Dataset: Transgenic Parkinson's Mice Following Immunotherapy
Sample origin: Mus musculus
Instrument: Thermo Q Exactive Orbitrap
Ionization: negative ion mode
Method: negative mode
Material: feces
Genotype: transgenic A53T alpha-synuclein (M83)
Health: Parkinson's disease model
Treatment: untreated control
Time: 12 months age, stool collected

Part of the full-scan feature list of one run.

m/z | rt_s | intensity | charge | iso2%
316.874 | 31 | 2.4e6 | 1 | -
598.779 | 31 | 1.2e5 | - | -
589.827 | 31 | 1.1e5 | - | -
465.297 | 31 | 1.0e5 | 1 | -
580.813 | 31 | 9.9e4 | 1 | 41
452.849 | 31 | 1.3e6 | 1 | -
314.879 | 31 | 1.5e5 | - | -
450.854 | 31 | 8.7e4 | - | -
592.836 | 31 | 1.1e5 | - | -
304.192 | 32 | 9.1e4 | 1 | -
796.798 | 32 | 1.2e5 | - | -
446.905 | 32 | 9.6e4 | - | -
660.823 | 33 | 2.6e5 | 1 | -
596.818 | 33 | 1.4e5 | - | -
333.207 | 33 | 7.7e4 | 1 | -
600.853 | 33 | 7.6e4 | - | -
651.871 | 33 | 2.9e5 | 1 | -
665.843 | 33 | 2.7e5 | - | -
518.886 | 33 | 8.9e4 | - | -
600.813 | 33 | 7.5e4 | - | -
283.191 | 33 | 7.2e4 | - | -
514.893 | 33 | 3.8e6 | 1 | 2
529.868 | 33 | 1.3e6 | - | -
498.915 | 33 | 1.2e6 | 1 | 14
393.893 | 33 | 6.7e5 | - | -
668.841 | 33 | 4.8e5 | 1 | -
404.881 | 33 | 3.1e5 | 1 | 65
787.846 | 33 | 1.8e5 | 1 | -
634.890 | 33 | 1.8e5 | 1 | 18
718.855 | 33 | 1.2e5 | - | -
801.818 | 33 | 1.2e5 | - | -
362.940 | 34 | 2.8e5 | 1 | 18
542.854 | 34 | 1.5e5 | - | -
328.863 | 34 | 1.9e5 | - | -
580.327 | 34 | 1.7e5 | - | -
598.816 | 34 | 1.1e5 | - | -
451.852 | 34 | 1.0e5 | - | -
326.865 | 34 | 3.0e5 | - | -
916.800 | 34 | 8.7e4 | - | -
324.868 | 35 | 3.6e5 | - | -
540.857 | 35 | 2.4e5 | - | -
533.865 | 35 | 1.6e5 | - | -
391.275 | 35 | 1.3e5 | - | -
411.854 | 35 | 1.1e5 | - | -
382.940 | 36 | 1.6e6 | 1 | -
410.934 | 36 | 7.6e5 | 1 | -
314.952 | 36 | 4.2e5 | 1 | -
460.917 | 36 | 2.9e5 | - | -
398.886 | 36 | 2.6e5 | - | -
424.987 | 36 | 2.0e5 | 1 | -
270.207 | 36 | 1.1e5 | 1 | -
335.873 | 36 | 1.0e5 | - | -
397.888 | 36 | 9.6e4 | - | -
275.824 | 36 | 5.4e5 | - | -
453.940 | 36 | 5.3e5 | 1 | -
283.856 | 36 | 3.0e5 | - | -
290.948 | 36 | 2.9e5 | - | -
375.924 | 36 | 2.7e5 | 1 | 33
342.947 | 36 | 2.6e5 | - | -
411.893 | 36 | 2.6e5 | 1 | -
333.877 | 36 | 2.1e5 | - | -
575.863 | 36 | 2.0e5 | 1 | -
439.888 | 36 | 2.0e5 | 1 | -
589.915 | 36 | 1.9e5 | 1 | -
288.953 | 36 | 1.8e5 | - | -
285.853 | 36 | 1.6e5 | - | -
547.868 | 36 | 1.1e5 | - | -
711.838 | 36 | 9.6e4 | 1 | -
430.862 | 36 | 9.3e4 | - | -
363.869 | 36 | 9.2e4 | - | -
670.167 | 36 | 8.7e4 | - | -
352.845 | 36 | 8.0e4 | - | -
507.875 | 36 | 3.9e5 | - | -
361.872 | 36 | 2.9e5 | - | -
683.843 | 36 | 1.1e5 | 1 | 62
396.890 | 37 | 6.8e5 | - | -
402.884 | 37 | 5.7e5 | - | -
316.948 | 37 | 4.9e5 | 1 | -
389.269 | 38 | 4.1e6 | 1 | -
367.906 | 38 | 1.1e5 | 1 | -
503.262 | 38 | 9.7e4 | 1 | -
248.849 | 38 | 8.5e4 | - | -
231.884 | 39 | 1.8e5 | - | -
605.847 | 39 | 8.5e4 | - | -
321.174 | 39 | 8.3e4 | 1 | -
246.852 | 39 | 7.7e4 | - | -
285.207 | 39 | 7.2e4 | - | -
459.273 | 39 | 1.4e5 | - | -
594.166 | 39 | 8.7e4 | 1 | 31
435.893 | 39 | 7.4e4 | - | -
672.182 | 39 | 1.1e5 | - | -
430.927 | 40 | 1.2e5 | 1 | 14
538.353 | 40 | 9.0e4 | - | -
504.369 | 40 | 1.3e5 | - | -
391.312 | 40 | 7.9e4 | - | -
315.254 | 40 | 1.0e5 | 1 | -
643.229 | 40 | 9.1e4 | 1 | -
311.168 | 41 | 1.7e5 | - | -
349.238 | 41 | 1.2e5 | - | -
437.290 | 41 | 2.5e6 | 1 | 5
294.950 | 41 | 9.3e4 | - | -
505.278 | 41 | 7.3e4 | 1 | -
391.285 | 42 | 1.2e7 | 1 | 4
228.905 | 42 | 6.2e5 | - | -
783.578 | 42 | 8.4e4 | - | -
364.880 | 42 | 1.5e5 | 1 | -
566.900 | 42 | 1.1e5 | 1 | -
280.898 | 43 | 9.7e4 | - | -
229.905 | 43 | 7.2e4 | - | -
348.885 | 43 | 4.3e5 | 1 | -
371.886 | 44 | 8.5e4 | - | -
258.900 | 44 | 7.8e4 | - | -
309.901 | 44 | 1.9e6 | 1 | 2
307.906 | 44 | 1.0e5 | - | -
295.227 | 44 | 1.1e5 | 1 | -
213.918 | 46 | 4.9e5 | 1 | -
475.849 | 46 | 1.5e5 | - | -
397.833 | 46 | 1.0e5 | - | -
311.223 | 46 | 2.4e5 | 1 | -
355.837 | 46 | 1.7e5 | - | -
241.913 | 46 | 1.3e5 | - | -
349.848 | 46 | 1.1e5 | - | -
427.864 | 46 | 7.7e4 | - | -
429.859 | 47 | 1.1e6 | 1 | 31
212.911 | 48 | 1.3e7 | - | -
325.896 | 48 | 2.5e6 | 1 | 2
351.843 | 48 | 1.6e6 | 1 | 61
213.911 | 48 | 1.5e6 | 1 | 1
210.916 | 48 | 6.4e5 | - | -
257.908 | 48 | 1.9e5 | - | -
277.821 | 48 | 1.8e5 | - | -
674.781 | 48 | 1.1e5 | - | -
214.909 | 49 | 3.8e5 | 1 | -
323.901 | 49 | 1.2e5 | - | -
325.184 | 50 | 1.7e5 | 1 | -
212.900 | 50 | 1.0e5 | - | -
273.827 | 53 | 5.7e5 | - | -
297.243 | 54 | 4.7e5 | 1 | 2
565.834 | 56 | 9.5e4 | - | -
401.885 | 57 | 8.9e5 | - | -
643.850 | 57 | 4.4e5 | - | -
667.818 | 61 | 7.7e4 | - | -
534.861 | 62 | 3.2e5 | 1 | 15
539.858 | 64 | 1.0e6 | - | -
532.866 | 64 | 8.0e5 | - | -
403.883 | 64 | 4.1e5 | - | -
537.860 | 64 | 2.2e6 | - | -
834.770 | 65 | 9.2e4 | - | -
538.860 | 66 | 4.9e5 | - | -
462.840 | 66 | 2.7e5 | - | -
674.835 | 66 | 1.9e5 | - | -
676.833 | 68 | 9.9e4 | - | -
464.838 | 71 | 1.7e5 | - | -
478.922 | 71 | 2.7e6 | 1 | 2
460.843 | 72 | 2.8e5 | - | -
654.890 | 76 | 9.9e4 | - | -
299.259 | 77 | 1.8e5 | 1 | -
473.282 | 81 | 1.6e5 | 1 | -
614.898 | 81 | 1.0e5 | - | -
424.928 | 87 | 9.4e4 | - | -
518.915 | 89 | 3.1e5 | - | -
524.912 | 97 | 1.1e5 | - | -
554.346 | 106 | 1.9e6 | 1 | 6
622.333 | 106 | 1.2e5 | 1 | -
810.809 | 108 | 8.2e4 | - | -
673.835 | 109 | 7.8e5 | - | -
675.833 | 109 | 3.8e5 | - | -
804.817 | 109 | 1.0e5 | - | -
770.865 | 110 | 1.8e5 | - | -
732.793 | 110 | 7.8e4 | - | -
607.409 | 111 | 2.4e6 | 1 | 7
670.837 | 111 | 1.6e5 | - | -
675.397 | 111 | 1.6e5 | 1 | -
547.385 | 111 | 1.1e5 | 1 | -
461.870 | 112 | 1.4e5 | - | -
1188.751 | 169 | 8.0e4 | - | -
780.826 | 171 | 2.6e5 | - | -
952.772 | 173 | 1.5e5 | - | -
644.852 | 174 | 1.9e5 | - | -
816.797 | 174 | 1.6e5 | - | -
378.918 | 175 | 2.1e6 | - | -
916.801 | 175 | 2.3e5 | 1 | -
1088.746 | 177 | 9.4e4 | - | -
1052.776 | 183 | 1.4e5 | - | -
800.822 | 183 | 7.9e4 | - | -
379.922 | 184 | 1.5e5 | - | -
582.378 | 195 | 2.5e5 | 1 | -
394.890 | 215 | 8.0e5 | 1 | -
394.890 | 218 | 1.6e6 | 1 | -
530.865 | 218 | 1.2e6 | 1 | -
666.841 | 218 | 3.6e5 | 1 | -
316.874 | 218 | 2.1e5 | - | -
802.817 | 218 | 1.4e5 | - | -
452.849 | 218 | 1.2e5 | - | -
316.948 | 218 | 1.1e5 | - | -
392.895 | 218 | 1.1e5 | - | -
923.821 | 224 | 1.2e5 | - | -
822.815 | 237 | 7.6e4 | - | -
650.868 | 238 | 2.6e6 | - | -
958.790 | 241 | 1.1e5 | - | -
